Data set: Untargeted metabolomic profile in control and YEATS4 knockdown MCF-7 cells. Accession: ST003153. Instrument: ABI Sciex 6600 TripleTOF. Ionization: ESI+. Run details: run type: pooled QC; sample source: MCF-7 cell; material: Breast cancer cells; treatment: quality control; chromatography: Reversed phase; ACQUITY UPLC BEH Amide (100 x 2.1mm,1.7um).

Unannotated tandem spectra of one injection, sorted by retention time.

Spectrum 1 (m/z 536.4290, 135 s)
73.0461 76
104.1140 51
147.0695 504
184.0773 102
221.0878 76
223.0711 76
240.1181 51
281.0629 999
297.0969 51
341.0315 150
415.0590 282
462.3842 102
503.1252 127
536.4236 525

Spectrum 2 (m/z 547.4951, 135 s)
55.0567 76
67.0557 113
69.0707 113
81.0709 113
95.0921 76
97.1035 76
109.1039 113
121.1046 113
123.1157 113
135.1197 113
237.2283 151
281.0581 113
536.4431 113
547.4883 999

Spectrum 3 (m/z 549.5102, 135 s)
69.0731 81
81.0721 121
83.0863 81
95.0880 121
97.1021 162
99.0856 81
109.1068 81
111.1198 81
123.1173 81
135.1197 81
219.2215 81
237.2348 81
547.5081 162
549.5059 999

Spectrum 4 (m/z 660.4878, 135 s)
81.0683 41
106.0444 41
184.0716 122
237.2239 41
252.2292 41
280.2671 41
315.0732 41
394.2397 41
408.2329 41
426.2394 41
519.4584 999
528.3591 41
549.5059 122
581.3398 41

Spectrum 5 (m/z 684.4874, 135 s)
120.9670 126
164.0174 188
178.9953 63
184.0907 63
207.0276 126
221.0899 251
341.0289 188
355.0815 441
429.1051 704
519.4553 417
521.4847 188
543.4642 188
641.4525 188
684.4786 999

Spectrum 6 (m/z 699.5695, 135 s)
68.9691 99
86.0979 99
89.8958 99
120.9686 99
147.0712 99
150.1602 99
184.0793 198
429.1051 298
516.4935 298
521.4783 198
640.4989 550
641.4346 198
684.4860 298
699.5659 999

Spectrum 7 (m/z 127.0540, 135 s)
43.0290 999
44.0509 666
52.0092 285
54.0312 333
55.0556 333
58.9200 285
68.0282 333
81.0443 333
82.0303 333
83.0569 666
85.0578 999
109.0774 333
110.0277 333
116.1168 333

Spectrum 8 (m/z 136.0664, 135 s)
65.0161 91
67.0304 60
91.0561 22
92.0269 245
94.0453 79
109.0129 81
119.0380 999
136.0672 444

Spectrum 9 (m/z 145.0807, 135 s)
54.0353 112
62.9299 999
67.0269 75
82.0316 187
91.0588 443
92.0256 75
93.0557 75
103.9549 150
117.0546 75
118.0679 734
119.0365 221
128.0608 75
136.0672 75
145.0788 112

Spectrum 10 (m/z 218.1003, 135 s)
91.0574 36
118.0664 66
128.0544 24
130.0661 31
145.0805 999
146.0640 31
147.0576 268
157.0819 119
173.0753 36

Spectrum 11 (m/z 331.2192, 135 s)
81.0709 86
95.0894 90
97.0135 185
132.0143 79
137.0460 102
173.1363 77
210.1921 999
225.1392 73
240.1878 76
251.1591 229
268.1847 769
286.1964 289
314.1883 164
331.2202 85

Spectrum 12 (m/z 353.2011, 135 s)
74.0077 52
81.0747 52
97.0108 105
99.0268 79
132.0143 79
210.1942 880
225.1328 105
240.1899 79
251.1613 130
268.1847 589
275.2151 999
286.1941 367
314.1932 230
331.2228 79

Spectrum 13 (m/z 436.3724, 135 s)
60.0864 51
71.0871 26
85.0332 26
86.1005 187
98.9905 26
104.0581 26
125.0051 142
130.0565 26
151.0138 26
162.9590 26
184.0793 259
427.8222 51
428.3921 202
436.3699 999

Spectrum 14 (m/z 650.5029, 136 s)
125.0051 26
184.0773 999
436.3757 34
509.4908 34
650.5071 193

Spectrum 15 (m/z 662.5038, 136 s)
184.0773 54
521.4783 999
650.5035 31

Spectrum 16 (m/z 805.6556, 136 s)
104.1126 21
184.0793 999
521.4783 538
578.5206 21
651.5542 32
662.5088 21
755.5754 21
787.6434 32
805.6597 539

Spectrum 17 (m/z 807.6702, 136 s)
184.0773 999
185.0836 44
805.6597 73
807.6794 439

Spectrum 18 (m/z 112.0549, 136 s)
40.0184 87
42.0364 131
43.0327 44
55.0369 87
56.0486 87
67.0315 218
68.0143 131
69.0474 218
82.0519 218
83.0582 999
84.0628 174
94.0412 87
95.0236 643
97.0661 87

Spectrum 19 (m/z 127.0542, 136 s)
42.0355 666
43.0318 333
44.0491 333
54.0353 666
56.0518 666
57.9649 333
68.0247 333
81.0456 666
82.0278 666
83.0569 999
84.0460 666
85.0514 999
95.0277 666
109.0422 666

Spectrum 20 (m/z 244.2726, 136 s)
43.0567 204
57.0706 408
69.0719 204
71.0883 204
83.0863 204
97.1008 204
103.0584 204
107.0919 204
130.0677 999
135.1164 204
146.0640 204
163.1492 204
180.1799 204
198.1904 204

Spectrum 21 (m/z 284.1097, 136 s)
44.0463 35
57.0706 70
69.0707 70
73.0293 70
83.0889 35
89.0609 35
95.0853 35
98.9779 35
119.0396 104
136.0672 999
137.0509 174
138.0547 139
266.1105 70
266.2985 104

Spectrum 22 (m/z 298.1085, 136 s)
61.0116 38
74.0984 25
75.0256 51
108.0846 25
136.0672 999
145.0365 38
284.3402 25

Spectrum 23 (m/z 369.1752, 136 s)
135.0707 333
136.0672 999
148.1195 333
173.0956 333
225.0801 333
248.3030 285
249.2650 285
263.1522 333
275.0846 333
279.1835 666
291.1894 999
298.3652 999
323.1771 333
327.0897 333

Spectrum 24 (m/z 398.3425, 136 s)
60.0821 117
69.9507 32
71.0848 32
85.0306 999
86.1005 32
97.1035 32
144.1054 65
157.0590 32
219.2153 32
237.2304 32
255.1728 32
293.1905 49
339.2638 49
398.3411 433

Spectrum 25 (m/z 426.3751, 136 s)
60.0810 99
85.0306 999
247.2589 27
255.1706 22
265.2629 27
297.2156 22
367.2950 57
426.3758 666

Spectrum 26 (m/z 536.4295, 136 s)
73.0473 132
85.0293 132
86.0992 66
104.1126 99
147.0695 450
184.0812 99
221.0919 165
281.0581 999
299.0647 99
341.0315 132
415.0590 258
426.3671 691
503.1409 132
536.4236 807

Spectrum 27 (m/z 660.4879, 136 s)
104.1154 51
112.1443 51
184.0793 205
234.1022 51
242.7735 51
252.2359 51
281.0581 154
283.2417 51
311.2780 51
320.9980 51
321.2549 51
326.9652 51
519.4745 999
536.4334 318

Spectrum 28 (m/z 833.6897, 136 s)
184.0812 999
519.4777 31
815.6671 31
833.6948 722

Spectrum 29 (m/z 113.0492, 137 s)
40.9672 126
42.0355 440
43.0291 999
44.0631 126
45.0367 126
54.0354 293
56.0455 147
68.0525 440
69.0100 293
70.0683 293
80.0492 147
84.0254 147
95.0634 814
113.0495 293

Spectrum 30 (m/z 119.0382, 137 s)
41.0401 191
41.9235 164
42.0337 572
43.0189 763
56.0507 191
58.0655 191
59.0495 999
60.0451 572
61.0401 381
62.9321 191
80.0617 191
83.0441 191
91.0561 381
92.0566 191

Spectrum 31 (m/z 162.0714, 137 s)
42.0355 103
43.0152 103
56.0507 513
60.0864 103
68.0479 103
79.0514 103
80.0466 205
85.0281 205
92.0242 205
107.0657 410
117.0470 308
134.0730 999
145.0450 308
162.0686 410

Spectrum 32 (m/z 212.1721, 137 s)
45.0339 200
55.0191 200
57.0717 200
67.9390 200
69.0731 400
70.0647 200
71.9524 200
72.9921 200
77.0389 200
83.0146 400
119.0611 999
123.0799 400
131.9627 400
177.0433 400

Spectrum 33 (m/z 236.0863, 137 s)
43.0171 184
57.0717 368
70.0694 552
82.0660 368
87.0145 184
91.0561 368
95.0538 184
107.0541 184
111.0754 368
119.0396 368
123.0737 368
136.0673 999
148.1196 552
190.1268 368

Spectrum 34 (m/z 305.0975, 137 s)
56.0371 99
61.0160 99
71.0481 99
86.0979 296
104.0638 99
108.0437 99
110.1029 99
136.0623 99
146.0691 197
159.0307 999
214.0895 99
226.1124 99
236.2121 99
257.0869 99

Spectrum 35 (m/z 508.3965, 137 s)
59.0074 27
71.0753 27
86.0992 27
97.9641 27
104.1140 109
125.0020 27
159.0272 27
181.0393 27
184.0755 55
230.2541 55
240.1116 55
248.7329 55
367.2898 55
508.3939 999

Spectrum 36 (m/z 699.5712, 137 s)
86.0966 149
98.9975 74
104.1083 74
146.9997 74
151.1693 74
184.0793 297
240.0724 74
245.7298 74
296.1023 74
379.2307 74
405.1494 74
508.3812 371
640.4848 544
699.5809 999

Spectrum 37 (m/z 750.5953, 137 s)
51.9434 30
125.0051 60
184.0793 593
185.0836 60
186.0830 30
282.8020 60
301.3635 30
361.2867 30
609.5095 91
640.4990 60
652.5664 60
691.4493 60
699.5660 121
750.5967 999

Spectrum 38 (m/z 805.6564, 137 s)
184.0793 999
651.5544 27
750.5928 53
787.6357 45
805.6559 523

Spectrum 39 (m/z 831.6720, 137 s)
144.9756 25
168.0702 50
184.0793 999
208.7765 25
209.9783 25
258.1719 50
355.0816 50
651.5759 50
772.5982 50
805.5083 75
805.6639 247
806.0708 50
813.5695 50
829.0796 50

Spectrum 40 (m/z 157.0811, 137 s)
43.0060 140
48.9699 120
53.9517 120
81.0494 140
84.0873 281
97.9919 281
98.9807 281
103.0584 281
111.0768 140
112.0179 140
129.0504 140
130.0725 999
140.0517 281
157.0837 281

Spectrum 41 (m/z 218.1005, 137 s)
118.0679 101
130.0677 22
145.0806 999
146.0640 31
147.0593 203
157.0819 99
173.0790 22

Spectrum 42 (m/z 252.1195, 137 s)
73.0293 22
99.0478 27
117.0577 28
136.0656 999

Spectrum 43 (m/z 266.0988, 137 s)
136.0656 999
266.0968 45

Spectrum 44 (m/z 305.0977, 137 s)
56.0528 77
69.0672 77
86.0979 155
94.0358 77
98.0615 77
100.0799 77
101.0284 77
104.0524 77
112.0863 77
116.1502 77
136.0673 386
146.0640 155
159.0307 999
167.0315 155

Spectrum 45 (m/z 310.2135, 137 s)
57.0707 318
101.0637 212
128.0592 212
152.0744 318
168.0720 212
175.0686 212
177.0938 212
180.0705 999
198.0895 318
208.1434 212
218.1243 212
236.1343 318
254.1547 212
292.1831 212

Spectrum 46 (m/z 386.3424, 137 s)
44.9952 76
57.0335 76
60.0821 76
71.0872 76
85.0319 999
86.0966 152
102.1289 76
124.0359 76
136.0673 152
267.1800 152
293.1761 152
310.2054 152
327.2678 228
386.3410 479

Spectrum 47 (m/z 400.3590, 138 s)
60.0832 55
85.0294 999
144.1055 36
239.2435 44
341.2834 113
400.3576 390

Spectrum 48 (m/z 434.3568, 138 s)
60.0810 51
71.0789 13
74.0065 13
83.0902 13
85.0281 123
86.0992 223
97.1063 13
98.9863 13
125.0020 278
166.0684 26
184.0793 262
341.2938 26
400.3548 104
434.3555 999

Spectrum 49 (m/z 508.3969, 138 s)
60.0821 23
71.0729 23
72.0872 23
86.1018 69
104.1112 297
109.9054 23
111.1005 23
125.0035 69
181.0336 92
184.0850 69
240.1094 115
434.3584 322
506.8203 46
508.4002 999

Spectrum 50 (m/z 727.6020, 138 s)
86.0979 17
87.1010 17
104.1169 17
116.0260 17
146.9860 51
184.0812 152
208.7582 17
217.1291 17
508.3971 182
544.5198 68
586.5052 34
668.5200 252
700.5253 34
727.6006 999

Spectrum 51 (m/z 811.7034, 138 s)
184.0793 999
185.0836 40
262.0568 40
668.5273 96
670.5855 40
725.3052 27
726.5283 87
727.5893 200
752.4459 27
793.6977 27
811.7026 466

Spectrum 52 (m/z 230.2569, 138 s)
43.0585 256
44.0528 384
57.0706 999
58.0676 256
62.0622 384
69.0707 256
71.0883 639
79.0551 256
85.1084 256
91.0588 256
93.0774 256
111.0857 256
212.2468 512
230.2562 795

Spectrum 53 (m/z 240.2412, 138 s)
45.0339 999
57.0706 666
59.0495 666
67.0557 333
69.0695 333
73.0317 666
83.0850 333
89.0623 333
97.9974 333
98.9793 666
107.0540 333
112.0773 333
122.0949 333
126.9690 666

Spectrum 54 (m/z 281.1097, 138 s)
55.0567 29
57.0728 57
88.0242 86
101.0269 188
119.0334 57
120.0845 57
121.0551 57
136.0672 999
148.0648 204
149.0291 57
150.0293 86
151.0328 143
178.0751 114
236.0910 143

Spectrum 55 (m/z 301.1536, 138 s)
80.0366 500
107.0860 500
130.0709 999
136.0656 999
150.0293 500
166.0412 500
171.1192 500
177.0582 500
180.9031 500
181.0714 500
191.1066 500
222.0877 999
249.0809 500
266.1380 500

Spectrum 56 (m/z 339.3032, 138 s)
43.0549 368
55.0556 736
57.0706 368
67.0534 920
69.0719 999
71.0492 368
81.0734 368
83.0914 736
95.0867 368
97.1091 368
98.0656 368
109.1038 368
120.0845 552
121.1046 552

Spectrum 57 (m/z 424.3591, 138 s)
60.0821 118
69.0742 235
71.0480 118
85.0293 999
86.0992 118
95.0853 235
98.1227 118
101.0608 235
134.9384 118
135.0952 118
147.1206 235
162.9518 118
339.3078 235
424.3642 795

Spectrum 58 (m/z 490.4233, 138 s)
60.0788 220
62.0168 73
84.8752 73
86.0992 73
93.0394 146
94.9291 73
109.1083 73
123.8419 73
125.0003 146
133.0903 73
134.0485 73
184.0697 146
424.3584 220
490.4175 999

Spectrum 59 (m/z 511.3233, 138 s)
40.0469 51
71.0860 101
77.9556 51
81.0519 51
95.0867 51
125.0035 51
151.1537 51
152.0709 51
173.0217 51
184.0773 51
229.0359 51
339.3000 999
340.3026 101
490.4237 152

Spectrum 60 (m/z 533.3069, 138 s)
43.0567 72
60.9732 72
68.0861 72
86.9083 72
105.0035 72
140.9529 72
143.0176 288
144.0295 72
195.0099 999
213.7502 72
265.2469 72
269.0369 72
339.3000 398
533.3001 360
